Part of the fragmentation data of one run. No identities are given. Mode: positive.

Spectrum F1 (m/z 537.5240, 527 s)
228.126(43)
246.798(48)
281.295(211)
282.280(999)
283.286(337)
284.286(64)
299.306(282)
300.308(161)
318.792(53)
336.808(56)
408.789(37)
453.789(59)
535.358(37)
537.532(578)

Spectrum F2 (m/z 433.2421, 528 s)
107.969(212)
161.130(163)
166.984(144)
178.881(186)
180.003(167)
180.977(184)
189.124(139)
222.004(217)
228.120(999)
296.121(259)
361.038(137)
407.965(160)
416.351(186)
433.242(163)

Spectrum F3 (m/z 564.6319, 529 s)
95.085(108)
228.123(485)
267.279(165)
281.296(162)
282.276(999)
298.352(189)
299.309(172)
310.310(359)
312.357(101)
327.343(165)
378.000(139)
391.056(118)
393.133(121)
562.629(225)

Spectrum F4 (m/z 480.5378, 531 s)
140.007(862)
169.217(999)
193.129(666)
228.124(813)
242.284(862)
264.269(725)
281.842(734)
295.047(637)
395.982(881)
414.995(646)
442.259(597)
442.290(568)
478.404(852)
479.000(911)

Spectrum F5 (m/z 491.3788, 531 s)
98.992(611)
127.155(523)
228.117(776)
228.148(605)
229.128(999)
245.171(453)
251.050(447)
267.264(388)
285.100(376)
344.163(406)
365.239(623)
398.947(488)
418.096(547)
475.377(529)

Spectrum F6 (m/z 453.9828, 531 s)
187.179(138)
228.121(999)
250.073(87)
256.114(125)
286.078(99)
288.068(102)
325.266(95)
362.174(111)
368.867(122)
375.144(80)
397.170(89)
419.411(104)
425.739(108)
451.942(117)

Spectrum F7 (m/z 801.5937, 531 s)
101.066(173)
173.159(246)
205.148(159)
228.120(329)
261.224(999)
263.238(194)
309.202(196)
319.262(418)
378.309(248)
487.321(159)
559.518(225)
575.512(157)
628.491(168)
633.936(142)

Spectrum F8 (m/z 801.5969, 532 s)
115.112(188)
133.071(123)
173.155(197)
175.137(129)
233.175(204)
261.221(999)
289.240(127)
291.227(175)
301.723(115)
319.263(537)
320.266(190)
377.298(154)
493.385(117)
738.529(118)

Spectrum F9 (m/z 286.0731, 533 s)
80.947(59)
84.023(65)
111.120(69)
112.896(55)
139.112(82)
215.913(65)
224.147(91)
228.121(999)
229.124(57)
233.907(82)
244.120(112)
261.899(152)
284.280(89)
286.076(27)

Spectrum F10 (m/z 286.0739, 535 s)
80.947(135)
211.092(83)
228.120(999)
229.114(31)
251.165(34)
256.910(78)
271.112(108)

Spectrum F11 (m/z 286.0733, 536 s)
80.953(77)
159.183(30)
178.911(30)
215.886(82)
228.120(999)
229.125(126)
284.303(85)

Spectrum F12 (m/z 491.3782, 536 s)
98.982(257)
153.129(260)
165.107(229)
228.120(999)
235.074(232)
257.794(280)
267.269(405)
286.074(609)
288.080(324)
353.123(181)
365.233(308)
415.155(237)
451.983(191)
489.367(408)

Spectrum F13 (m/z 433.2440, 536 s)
175.088(95)
180.872(78)
191.104(128)
191.895(88)
228.122(999)
228.167(56)
229.126(107)
237.160(52)
279.046(73)
290.133(27)
290.180(85)
315.188(75)
315.231(111)
431.392(85)

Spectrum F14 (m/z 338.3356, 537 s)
100.076(652)
111.114(496)
128.934(595)
167.182(617)
179.078(538)
184.173(496)
218.045(475)
220.966(567)
239.133(751)
298.038(531)
300.025(489)
303.232(794)
321.337(999)
327.748(531)

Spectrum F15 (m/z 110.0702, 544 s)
94.487(108)
110.074(999)

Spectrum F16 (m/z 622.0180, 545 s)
125.131(81)
140.071(92)
185.123(78)
228.130(186)
267.943(118)
269.935(78)
272.032(77)
309.954(94)
391.995(104)
540.011(102)
563.420(82)
619.422(112)
619.523(76)
622.023(999)

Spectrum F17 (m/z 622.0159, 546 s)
90.978(360)
173.115(485)
212.918(394)
226.105(356)
228.122(999)
229.924(336)
261.157(373)
269.941(332)
335.283(365)
436.916(319)
476.004(365)
486.898(336)
579.550(593)
618.951(373)

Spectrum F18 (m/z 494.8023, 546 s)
173.874(680)
214.812(633)
228.122(778)
229.125(633)
287.082(796)
361.098(529)
367.811(482)
415.962(592)
453.785(558)
458.328(546)
465.776(534)
471.801(546)
489.797(639)
492.548(999)

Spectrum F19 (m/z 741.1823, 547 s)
228.128(369)
239.099(313)
247.166(319)
281.050(529)
282.055(643)
299.060(756)
300.061(403)
327.968(313)
341.022(613)
429.090(621)
430.091(613)
503.112(999)
504.106(411)
505.107(761)

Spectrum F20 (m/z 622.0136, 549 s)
226.103(496)
228.117(999)
228.149(569)
245.187(636)
266.018(527)
267.945(484)
280.922(533)
285.954(442)
393.963(448)
400.051(424)
413.979(430)
455.384(430)
559.971(466)
567.948(478)

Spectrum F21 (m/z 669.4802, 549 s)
175.135(59)
212.141(60)
228.120(119)
259.073(84)
259.243(66)
300.289(52)
418.026(52)
469.308(48)
488.327(60)
503.322(74)
645.592(74)
653.285(52)
667.460(70)
669.488(999)

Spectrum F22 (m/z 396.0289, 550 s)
78.051(28)
80.946(119)
133.086(99)
169.013(131)
175.144(140)
191.037(54)
228.121(999)
229.124(69)
273.992(45)
337.229(106)
340.292(145)
356.181(77)
393.402(140)
394.334(89)

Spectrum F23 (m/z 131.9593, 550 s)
113.889(146)
121.968(999)
131.957(102)

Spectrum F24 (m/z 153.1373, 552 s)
152.129(173)
153.091(170)
153.111(93)
153.141(999)

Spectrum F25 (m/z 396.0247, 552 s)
151.150(192)
167.065(198)
170.078(192)
228.118(999)
229.124(345)
239.012(168)
299.160(240)
302.053(153)
309.098(264)
315.121(177)
321.307(162)
333.130(219)
338.342(216)
379.317(162)

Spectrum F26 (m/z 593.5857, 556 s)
222.900(151)
228.121(528)
229.123(211)
285.238(169)
288.077(195)
310.311(895)
311.309(424)
312.316(352)
327.338(181)
391.204(218)
393.020(167)
424.040(153)
553.419(264)
593.592(999)

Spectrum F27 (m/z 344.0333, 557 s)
144.095(35)
176.062(143)
212.164(73)
228.119(999)
234.176(35)
284.125(104)
286.063(133)
297.797(22)
303.019(122)
342.287(94)

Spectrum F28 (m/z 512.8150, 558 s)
82.939(375)
128.015(360)
135.003(408)
140.063(442)
161.062(351)
228.122(999)
229.126(288)
274.792(264)
275.760(331)
425.130(533)
471.775(245)
479.143(240)
494.809(418)
510.241(327)

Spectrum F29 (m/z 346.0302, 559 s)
104.923(46)
133.930(211)
226.217(180)
228.124(999)
249.158(205)
255.054(221)
256.066(182)
281.187(146)
285.123(44)
301.067(205)
304.023(187)
344.134(141)

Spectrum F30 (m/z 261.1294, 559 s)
164.844(41)
200.861(128)
201.077(121)
204.075(112)
259.162(157)
261.132(999)

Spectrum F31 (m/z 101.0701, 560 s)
100.073(119)
101.073(999)

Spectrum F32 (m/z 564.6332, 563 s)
140.102(291)
228.118(999)
282.276(551)
299.303(295)
299.350(321)
309.332(708)
310.312(460)
314.331(412)
342.364(386)
367.138(291)
463.280(321)
520.892(391)
521.299(391)
528.981(300)

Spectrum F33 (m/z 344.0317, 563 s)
176.950(75)
191.988(124)
218.008(124)
228.120(999)
229.137(172)
271.138(182)
281.869(152)
285.037(203)
297.884(154)
298.156(120)
302.934(103)
302.987(91)
326.265(77)
342.282(174)

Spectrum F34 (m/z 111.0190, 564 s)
90.506(999)
104.852(99)
108.514(639)

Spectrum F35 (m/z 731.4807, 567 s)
131.072(237)
233.051(220)
251.062(230)
294.310(244)
358.992(237)
394.065(217)
418.287(217)
575.120(254)
632.708(287)
686.442(585)
687.445(999)
693.751(220)
728.493(274)
728.748(535)

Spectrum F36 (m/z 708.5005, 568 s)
179.029(299)
263.156(234)
265.280(240)
302.012(240)
372.227(246)
439.196(530)
495.257(999)
521.265(305)
551.318(357)
552.320(313)
607.391(598)
663.473(366)
664.464(677)
706.818(275)

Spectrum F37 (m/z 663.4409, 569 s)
228.123(211)
229.123(284)
268.260(211)
269.241(243)
337.234(249)
383.136(405)
440.215(380)
495.260(999)
496.982(456)
552.324(284)
618.660(217)
644.641(217)
661.798(252)
663.445(801)

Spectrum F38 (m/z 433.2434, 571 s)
153.938(110)
228.118(999)
229.120(114)
264.938(109)
267.233(111)
269.142(95)
320.018(72)
327.234(107)
390.991(71)
393.028(79)
418.320(76)
430.323(56)
431.233(73)
431.342(58)

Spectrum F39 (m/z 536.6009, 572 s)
246.058(216)
246.808(229)
265.266(204)
282.281(591)
283.277(253)
318.791(237)
338.106(206)
363.796(261)
453.781(299)
471.794(530)
487.815(257)
512.816(320)
534.587(257)
536.606(999)

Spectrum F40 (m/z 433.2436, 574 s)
164.153(91)
165.168(85)
178.998(105)
210.111(97)
227.113(109)
228.092(74)
228.122(999)
229.122(165)
230.120(82)
347.328(97)
355.116(70)
359.812(74)
411.799(126)
431.382(91)

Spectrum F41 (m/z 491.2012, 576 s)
113.123(191)
225.054(133)
228.123(750)
237.035(189)
286.078(999)
287.071(137)
287.162(168)
290.806(158)
306.126(152)
336.998(139)
365.246(133)
424.975(135)
453.808(212)
489.357(193)

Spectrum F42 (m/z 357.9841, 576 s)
101.082(201)
228.119(999)
229.028(47)
277.995(37)
284.164(144)
298.039(138)
320.012(217)
325.941(22)
331.909(150)
356.278(221)

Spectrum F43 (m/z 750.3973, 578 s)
299.025(87)
315.055(81)
331.136(75)
434.261(67)
679.318(75)
687.599(63)
693.348(112)
694.355(74)
695.350(103)
709.379(999)
710.381(384)
711.384(628)
712.385(166)
750.399(372)

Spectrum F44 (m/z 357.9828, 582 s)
155.008(176)
159.945(187)
182.047(114)
225.145(121)
228.120(999)
229.124(176)
260.017(176)
271.167(132)
287.057(276)
296.022(132)
305.075(114)
320.020(365)
321.014(110)
322.015(125)

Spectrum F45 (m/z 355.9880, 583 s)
163.086(183)
199.963(183)
213.009(276)
228.124(999)
235.201(186)
271.011(175)
272.010(118)
298.033(388)
301.031(177)
301.095(203)
315.967(194)
317.897(132)
320.017(177)
322.061(73)

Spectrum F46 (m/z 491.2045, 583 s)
82.987(334)
98.991(315)
172.051(204)
228.122(999)
229.120(207)
246.809(204)
270.315(263)
286.087(579)
318.791(334)
319.796(266)
322.015(216)
339.155(207)
373.306(300)
488.369(309)

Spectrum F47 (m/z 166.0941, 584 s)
124.087(999)
125.971(921)
125.982(986)

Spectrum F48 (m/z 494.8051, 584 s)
180.876(465)
228.116(486)
273.788(479)
274.798(472)
288.069(459)
319.783(506)
341.113(561)
354.818(486)
440.174(657)
471.793(486)
472.809(452)
473.786(520)
492.019(691)
492.547(999)

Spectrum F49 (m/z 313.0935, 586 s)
133.972(222)
145.054(167)
159.969(191)
198.017(335)
208.045(95)
223.206(55)
228.119(999)
229.120(176)
229.237(141)
232.115(208)
278.053(188)
289.843(165)
311.258(225)
311.321(179)

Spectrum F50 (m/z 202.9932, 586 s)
114.953(396)
116.957(236)
133.975(139)
135.003(396)
143.966(299)
156.997(282)
160.950(948)
161.945(384)
161.968(329)
178.954(240)
179.983(999)
186.112(683)
198.051(375)

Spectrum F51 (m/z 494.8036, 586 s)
228.120(999)
250.128(185)
262.065(207)
271.804(233)
288.074(325)
318.804(239)
322.006(220)
336.810(220)
408.781(191)
408.820(211)
436.257(230)
492.458(201)
492.549(405)
494.806(201)

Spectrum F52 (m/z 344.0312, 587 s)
146.914(120)
174.959(160)
188.972(109)
201.116(42)
215.969(100)
228.119(999)
279.867(160)
280.905(146)
281.880(109)
285.163(135)
298.031(109)
302.034(144)
320.909(160)
321.090(164)

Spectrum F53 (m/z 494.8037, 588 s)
228.123(734)
229.116(580)
268.271(594)
272.974(629)
276.247(755)
283.067(503)
283.846(503)
318.791(999)
371.938(664)
379.804(643)
405.046(531)
429.119(636)
489.810(831)
492.383(643)

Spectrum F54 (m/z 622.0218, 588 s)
82.945(450)
191.959(343)
218.105(335)
218.957(352)
228.119(999)
228.867(535)
322.000(379)
341.251(330)
413.984(352)
491.978(352)
541.103(330)
550.625(411)
566.645(352)
618.999(339)

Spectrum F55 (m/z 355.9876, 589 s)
187.037(134)
190.139(98)
226.107(112)
228.120(999)
229.118(100)
258.290(120)
260.040(153)
271.111(140)
302.028(142)
314.953(110)
315.235(175)
320.017(492)
334.142(161)
353.895(134)

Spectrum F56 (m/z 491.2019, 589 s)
157.074(220)
186.025(215)
227.807(231)
228.122(653)
268.978(242)
286.079(999)
315.802(193)
335.130(188)
408.780(240)
428.362(207)
453.808(218)
485.799(201)
489.315(185)
491.195(201)

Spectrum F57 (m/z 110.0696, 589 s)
98.963(196)
110.069(999)

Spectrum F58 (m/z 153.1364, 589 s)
107.072(159)
153.137(999)

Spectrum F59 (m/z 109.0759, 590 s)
108.062(335)
109.079(999)

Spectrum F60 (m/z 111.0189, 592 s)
88.002(746)
89.006(999)
99.013(650)
100.874(174)
100.952(135)

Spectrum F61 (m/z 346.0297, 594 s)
123.054(118)
188.034(126)
228.121(999)
229.126(116)
229.178(29)
255.052(73)
290.209(106)
297.896(61)
301.064(85)
319.062(70)
344.162(63)

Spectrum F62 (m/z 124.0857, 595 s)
84.057(9)
124.087(999)

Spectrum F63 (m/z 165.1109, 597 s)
80.955(64)
81.044(81)
107.060(46)
125.080(71)
131.080(89)
147.107(74)
148.089(440)
165.114(999)

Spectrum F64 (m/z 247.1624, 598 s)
98.970(69)
102.093(109)
117.961(111)
124.087(999)
125.092(153)
164.119(67)
189.119(162)
198.222(68)
205.932(89)
205.979(77)
233.949(88)
240.935(77)
242.892(112)
247.164(440)

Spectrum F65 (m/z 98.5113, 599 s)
78.000(194)
78.999(664)
83.998(607)
87.005(999)
88.005(623)
89.009(226)
90.008(372)
96.011(277)
97.010(886)

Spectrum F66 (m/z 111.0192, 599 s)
77.998(50)
79.000(60)
84.995(22)
87.005(229)
88.005(141)
90.009(81)
91.009(78)
96.011(46)
97.011(69)
98.013(35)
99.014(273)
100.015(207)
101.012(58)
111.021(999)

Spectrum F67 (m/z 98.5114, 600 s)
74.929(77)
78.000(285)
82.998(409)
83.998(309)
87.005(999)
88.006(430)
89.929(69)
89.962(174)
90.006(164)
96.010(315)
97.009(145)

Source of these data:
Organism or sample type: Homo sapiens
MS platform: maXis
Study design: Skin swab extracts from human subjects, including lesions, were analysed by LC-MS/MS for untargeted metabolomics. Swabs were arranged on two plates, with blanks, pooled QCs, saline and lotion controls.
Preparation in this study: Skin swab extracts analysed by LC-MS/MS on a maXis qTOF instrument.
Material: skin swab extract
Title: skin swabs
